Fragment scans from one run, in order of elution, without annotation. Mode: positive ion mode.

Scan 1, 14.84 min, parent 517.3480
#m/z (Th)|Intensity
189.0550|100
223.9922|75
315.1502|64
347.1127|61
472.2973|52
192.1055|45
436.3142|45
444.2595|45
414.2515|41

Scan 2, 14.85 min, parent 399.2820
#m/z (Th)|Intensity
149.1005|100
341.0177|100
127.0545|73
192.0978|73
315.1533|73
150.0909|64
240.1756|64
329.1707|64
88.0245|58
133.0568|58
133.0781|58
342.0602|58

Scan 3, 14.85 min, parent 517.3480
#m/z (Th)|Intensity
517.3520|100
490.2910|54
349.1059|14
375.1221|13
288.2287|13
146.9980|11
242.0738|11
499.2832|11
259.0948|10

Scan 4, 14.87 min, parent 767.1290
#m/z (Th)|Intensity
504.3163|100
607.3903|93
753.9588|93
243.0224|89
675.4278|85
375.3146|78
708.5304|78
118.0908|74
531.0094|67
727.4973|67

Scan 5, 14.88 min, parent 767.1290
#m/z (Th)|Intensity
493.4130|100
686.4383|76
554.9740|68
311.3383|59
536.0883|59
645.4343|56
223.0880|54
408.8831|54
117.0884|51
549.3867|49
599.3705|46

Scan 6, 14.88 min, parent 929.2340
#m/z (Th)|Intensity
929.2309|100
844.6107|3
648.8724|2
343.0139|2
449.1168|2
524.1439|2
603.6786|2
321.1709|2
216.1727|2
675.8100|2
620.4717|2
743.6095|2
358.0713|2
506.0960|1
643.3499|1
705.8066|1
911.4326|1
351.1810|1
448.1253|1
658.5078|1
315.1833|1
785.6639|1

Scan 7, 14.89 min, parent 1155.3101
#m/z (Th)|Intensity
781.4307|100
1013.7043|82
647.3327|48
550.4036|45
944.8156|45
965.3852|41

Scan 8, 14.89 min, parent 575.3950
#m/z (Th)|Intensity
437.2460|100
199.1043|68
178.1522|38
302.1395|38
452.9661|36

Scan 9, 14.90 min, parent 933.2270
#m/z (Th)|Intensity
933.2249|100
850.8585|8
741.8321|3
590.4259|3
848.4893|3
891.9642|3
429.0845|3
802.9184|2
851.9463|2
897.6553|2

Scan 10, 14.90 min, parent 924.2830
#m/z (Th)|Intensity
445.1241|100
371.1042|100
429.0906|46
355.0681|44
430.0865|33
355.0871|29
372.1026|28
281.0519|25
446.1229|17
372.1197|12
223.0658|11
341.0267|11
297.0825|9
503.1147|9
357.0681|8
780.6621|8
431.0863|7
472.9276|6
446.1465|6
282.0514|6
342.0188|6
369.1227|5

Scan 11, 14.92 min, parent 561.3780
#m/z (Th)|Intensity
312.3455|100
311.9019|96
366.1622|91
378.9435|91
107.9736|87
247.0379|83
314.1271|83
319.2243|83
272.9627|78

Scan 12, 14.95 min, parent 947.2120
#m/z (Th)|Intensity
947.2116|100
701.7175|9
766.2009|9
242.9420|8
99.0829|7
884.0927|6
941.9561|6
175.1345|6
863.0278|5
677.2782|5
898.6075|5
907.3430|5
100.1130|5
115.0721|5
648.0185|5
824.5245|5

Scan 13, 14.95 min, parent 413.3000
#m/z (Th)|Intensity
395.1986|100
203.0688|87
257.1226|80
217.0747|60
264.1648|60
299.0898|60
326.9632|60
344.2988|60

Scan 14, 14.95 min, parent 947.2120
#m/z (Th)|Intensity
947.2120|100
159.1410|10
503.4846|9
864.9238|8
155.1068|5
657.8262|4
801.5007|4

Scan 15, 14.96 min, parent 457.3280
#m/z (Th)|Intensity
413.0673|100
165.0362|73
167.0566|64
426.7094|61
300.2963|58
180.0561|55

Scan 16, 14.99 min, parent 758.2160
#m/z (Th)|Intensity
281.0513|100
503.1082|49
429.0893|43
758.2237|21
504.1098|19
355.0703|19
282.0544|16
341.0186|15
221.0856|14
415.0369|11
430.0925|10
147.0654|5
342.0226|4
295.1038|3
356.0674|2
356.0839|2
207.0319|2
416.0336|2
505.1059|2
369.1239|2
415.0597|2
416.0519|1

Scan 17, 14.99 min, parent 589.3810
#m/z (Th)|Intensity
176.1292|100
561.4169|74
185.1176|66
506.9294|55
129.9710|53
341.1198|47
385.1326|47
529.4705|47

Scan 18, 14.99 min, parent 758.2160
#m/z (Th)|Intensity
281.0514|100
503.1085|53
429.0903|43
758.2238|22
355.0720|19
504.1090|17
341.0183|15
221.0856|14
282.0521|13
415.0384|13
430.0903|10
295.1028|5
147.0674|4
416.0423|3
342.0213|3
356.0690|3
222.0867|2
207.0314|2
207.0421|1
369.1203|1
431.0953|1

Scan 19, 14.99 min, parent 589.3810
#m/z (Th)|Intensity
363.1325|100
549.4342|92
438.8547|79
301.0779|73
303.0256|73
578.5602|65
285.1569|60
303.1503|48
557.3085|48
544.2059|46
565.4247|46
407.0995|42
421.0363|42
552.5826|42
331.4090|40
371.1905|40
572.3774|40
231.0942|37
277.0499|37
389.2739|37
545.1903|37
578.2745|37

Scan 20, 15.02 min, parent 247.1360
#m/z (Th)|Intensity
124.0881|100
83.0649|17
148.0880|15
207.0338|8
107.0658|5
83.0691|5
166.0989|5
123.9951|5
207.0424|4
107.0736|3
154.0364|3
125.0924|3
118.0704|3
204.1102|3
119.0946|2
201.0419|2

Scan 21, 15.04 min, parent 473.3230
#m/z (Th)|Intensity
446.2470|100
247.0445|74
138.0710|60
246.9729|47
203.0692|45
446.2289|40
89.0673|34
146.9996|34

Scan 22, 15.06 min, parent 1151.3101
#m/z (Th)|Intensity
1008.0842|100
214.8645|57
803.9809|56
870.1212|50
371.1039|46
978.8596|41
373.1049|39
432.1094|37
698.4171|37
679.2473|35

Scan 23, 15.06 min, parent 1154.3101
#m/z (Th)|Intensity
1154.3239|100
578.0701|19
740.2053|17
373.2002|12
601.0128|9
728.2554|7

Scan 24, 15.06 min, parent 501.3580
#m/z (Th)|Intensity
273.1524|100
295.1766|76
281.0456|69
295.2625|64
443.3296|57
385.1438|46
192.9500|40
212.9623|37
295.1599|37
189.0925|36
281.0630|36
461.9380|34
205.1248|31
286.1469|31
457.2684|31
217.0827|30
461.9624|30
143.0925|28
165.0353|28
460.9536|28
475.8954|27

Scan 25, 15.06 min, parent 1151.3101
#m/z (Th)|Intensity
299.0849|100
850.0667|86
976.1019|86
1083.9332|74
823.6260|60
574.0309|58
504.1364|56
907.3747|53
355.0721|51
107.9717|49
375.1119|47
508.1156|47
970.3563|47
371.0972|42
374.1040|42

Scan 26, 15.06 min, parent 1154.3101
#m/z (Th)|Intensity
1154.2944|100
1086.0908|6
337.1172|5
342.0197|5
1088.9628|5

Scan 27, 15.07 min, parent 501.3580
#m/z (Th)|Intensity
295.1864|100
281.0535|69
295.1744|68
147.0663|68
277.1597|57
456.2779|50
135.0913|45
147.0079|42
148.0004|34
152.9493|33
230.1626|33
461.3477|33
379.7986|31
415.0267|30
135.0792|28
417.3101|27
418.9866|27
216.0711|26

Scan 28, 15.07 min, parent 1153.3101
#m/z (Th)|Intensity
1153.2981|100
917.5556|6
884.1782|5
926.9073|4
895.1550|3
1111.9856|3
858.1461|3
729.6363|3
882.9224|3

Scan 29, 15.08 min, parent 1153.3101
#m/z (Th)|Intensity
1153.2935|100
849.7142|4
866.6025|3
1139.4938|3
861.9140|3

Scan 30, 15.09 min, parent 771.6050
#m/z (Th)|Intensity
771.6056|100
215.1625|6
429.0940|5
674.5749|5
351.2143|5
482.3144|4
359.9116|4
490.3576|4
757.8823|4
115.0718|4
427.3919|4
611.4318|4
469.1071|3
554.4414|3
394.0358|3
631.5824|3
761.5685|3

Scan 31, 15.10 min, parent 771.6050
#m/z (Th)|Intensity
771.6131|100
769.4767|4
117.0904|4
473.1690|3
233.1888|3
643.4705|3
359.1507|3
365.2610|3
525.3405|3
312.7642|3
576.0032|3
197.1115|2
309.2831|2
648.9182|2
311.3424|2
596.0656|2
680.4030|2

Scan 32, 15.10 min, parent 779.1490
#m/z (Th)|Intensity
779.1496|100
688.6538|2
557.9282|2
293.0675|1
395.7202|1
595.4523|1
735.4847|1
589.2106|1

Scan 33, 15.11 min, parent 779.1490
#m/z (Th)|Intensity
779.1559|100
567.4595|4
573.6710|3
521.6038|2
707.4684|2
249.0234|2
739.0035|2
609.4777|2
116.1089|2
485.1948|2
489.3283|2
578.3743|2
156.9511|1
298.0693|1
609.8613|1
734.5485|1
765.7975|1

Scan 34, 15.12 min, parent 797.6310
#m/z (Th)|Intensity
797.6296|100
273.1874|16
757.5179|9
154.9616|6
124.0796|5
428.0426|4
771.5162|4
357.1394|4
378.1207|4
794.5320|4
279.1585|4
642.4784|4
742.7932|4
770.5269|4

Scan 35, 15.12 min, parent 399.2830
#m/z (Th)|Intensity
199.0884|100
273.1505|50
311.0887|39
343.0408|32
342.0138|29
127.0336|26
163.0339|24
213.0585|24
229.1508|24
300.9687|24
341.0149|24
383.1443|24
75.0442|21
199.0682|21

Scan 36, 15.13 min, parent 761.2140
#m/z (Th)|Intensity
281.0516|100
283.0518|86
282.0522|82
506.1072|54
431.0881|54
761.2218|51
505.1068|44
355.0744|26
507.1141|23
356.0709|22
221.0850|21
430.0879|18
343.0154|16
418.0440|15
503.1088|15
284.0440|14
504.1171|13
416.0424|13
222.0807|12
341.0149|12
433.0854|12
432.0960|10

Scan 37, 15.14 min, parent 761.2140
#m/z (Th)|Intensity
281.0551|100
761.2237|73
506.1089|60
283.0543|52
282.0529|48
505.1071|42
430.0899|28
284.0560|20
417.0408|19
356.0759|18
221.0864|16
432.0842|16
207.0402|14
431.0946|14
358.0793|13
431.0795|13
429.1030|12
341.0222|12
504.1078|11
222.0862|10
355.0777|10
147.0660|10

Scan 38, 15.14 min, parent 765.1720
#m/z (Th)|Intensity
765.1775|100
577.5322|1
410.7262|1
281.0526|1
485.3653|1
755.5012|1
226.9482|1
641.5451|1
233.1573|1
283.0481|1
743.7535|1
724.9594|1
150.0666|1
191.1259|1
284.0545|1
489.5334|1
523.3679|1
660.6559|1

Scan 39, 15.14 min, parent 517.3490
#m/z (Th)|Intensity
517.3504|100
301.0520|58
392.9384|23
330.0069|22
476.9574|22
304.2430|21
337.1302|17
434.9721|17
445.2409|16
458.2970|16

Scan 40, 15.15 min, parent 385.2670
#m/z (Th)|Intensity
345.1470|100
175.0411|76
317.2083|67
200.1283|56
326.9678|56
208.1038|51
307.1423|51
344.0192|51
279.1639|48
301.1089|47
233.0748|44
337.2054|44
279.1516|40
318.2003|40
329.1842|40
330.1599|40
341.0215|40

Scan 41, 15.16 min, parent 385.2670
#m/z (Th)|Intensity
90.9848|100
199.1223|50
326.9728|46
107.0524|42
231.1621|40
256.2708|40
136.1282|38
164.1167|38
215.1277|38
378.9713|36

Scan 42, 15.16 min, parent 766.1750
#m/z (Th)|Intensity
766.1807|100
107.9684|12
156.0653|5
727.9519|4
284.0482|4
285.0469|4
619.4160|3
682.2593|3
281.0544|3
338.0269|3

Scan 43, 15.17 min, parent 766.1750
#m/z (Th)|Intensity
766.1826|100
685.2079|4
342.0170|3
101.0700|2
215.0966|2
356.0671|2
598.3527|2
599.3341|2
269.2747|2
525.8638|2

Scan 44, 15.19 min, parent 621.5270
#m/z (Th)|Intensity
104.9971|100
603.5023|59
461.0552|52
283.0898|37
147.1021|36
339.2681|32
371.1523|32

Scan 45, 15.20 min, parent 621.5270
#m/z (Th)|Intensity
454.9713|100
594.5140|60
604.5219|51
312.1285|49
357.1432|49
428.1079|46
379.1639|44
309.1368|42
324.1353|42
463.0835|42

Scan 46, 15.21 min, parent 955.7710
#m/z (Th)|Intensity
955.7648|100
176.1474|10
947.2535|6
724.0469|5
725.5305|4
691.7283|4
726.4562|3

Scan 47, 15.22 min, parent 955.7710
#m/z (Th)|Intensity
955.7584|100
611.7068|4
914.8918|3
431.1266|3
701.1375|3

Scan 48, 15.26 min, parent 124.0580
#m/z (Th)|Intensity
83.0614|100
107.0579|14
94.0649|13
97.0799|11

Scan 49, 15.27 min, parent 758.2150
#m/z (Th)|Intensity
281.0522|100
503.1101|44
429.0889|39
758.2233|22
341.0184|14
282.0505|12
355.0685|11
504.1138|9
415.0413|9
221.0781|8
221.0908|8
295.1092|7
416.0421|7
341.0336|5
342.0175|4
525.3652|4
430.0914|4
147.0670|3
222.0937|3
429.1168|3
207.0395|3
283.0667|2

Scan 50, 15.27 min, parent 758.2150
#m/z (Th)|Intensity
281.0530|100
503.1154|39
429.0902|29
221.0871|22
430.0887|15
504.1044|13
503.0994|13
282.0504|12
355.0685|12
415.0385|8
758.2040|7
676.2115|6
282.0685|5
341.0216|4
356.0764|4
342.0281|3
342.0129|3
147.0648|3
222.0797|2
326.9641|2
147.0732|2
267.0035|2

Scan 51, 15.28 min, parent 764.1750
#m/z (Th)|Intensity
764.1859|100
393.2524|7
543.4884|5
629.9154|5
389.2483|5
463.3066|5
267.8471|5
431.0760|5
528.9789|4
369.3613|4
506.0997|4
367.0474|3
488.4232|3

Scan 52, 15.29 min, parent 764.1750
#m/z (Th)|Intensity
764.1824|100
605.9230|9
283.0558|6
369.3729|5
248.1569|4
423.6952|4
224.0875|3
523.2832|3
118.0997|3
729.6987|3
229.1533|3
431.0858|3
312.2672|3
507.0906|3
736.4477|3
430.2889|3
203.0611|2
415.0747|2
444.4943|2
564.3773|2
428.2257|2
509.1060|2

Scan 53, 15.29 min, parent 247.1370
#m/z (Th)|Intensity
124.0884|100
148.0892|25
125.0991|18
108.0690|5
83.0574|4
107.0579|4
166.0999|4
147.0413|3
188.0837|3
166.1256|3
149.0803|3
189.0662|3
206.1329|3

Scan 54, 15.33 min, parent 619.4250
#m/z (Th)|Intensity
284.2586|100
359.1915|77
204.0361|70
415.0235|70
377.2054|67
559.4586|67
318.8893|60

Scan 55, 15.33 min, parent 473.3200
#m/z (Th)|Intensity
305.1607|100
447.2521|96
237.0546|86
456.1809|75

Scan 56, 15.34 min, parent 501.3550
#m/z (Th)|Intensity
295.1832|100
277.1659|41
165.0420|40
257.0679|31
129.0827|26
366.0929|26

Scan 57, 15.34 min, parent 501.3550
#m/z (Th)|Intensity
295.1797|100
305.2448|53
133.0634|47
165.0353|44
466.3019|44
126.9745|42

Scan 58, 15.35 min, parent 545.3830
#m/z (Th)|Intensity
221.0773|100
506.0719|68
104.9826|54
417.1860|54
454.2746|51

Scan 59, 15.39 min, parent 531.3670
#m/z (Th)|Intensity
375.0052|100
417.9110|79
457.0424|74
501.1036|67
273.0786|54
443.1898|54

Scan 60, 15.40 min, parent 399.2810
#m/z (Th)|Intensity
353.1665|100
215.1523|97
93.0770|89
254.9736|89
217.1074|71
250.1327|71
192.1045|63
362.7806|60
284.1303|51
338.1911|51

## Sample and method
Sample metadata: run type: blank
Title: CoverCrop RootExudates LCMS/MS DDA
Tags: cover crops
Repository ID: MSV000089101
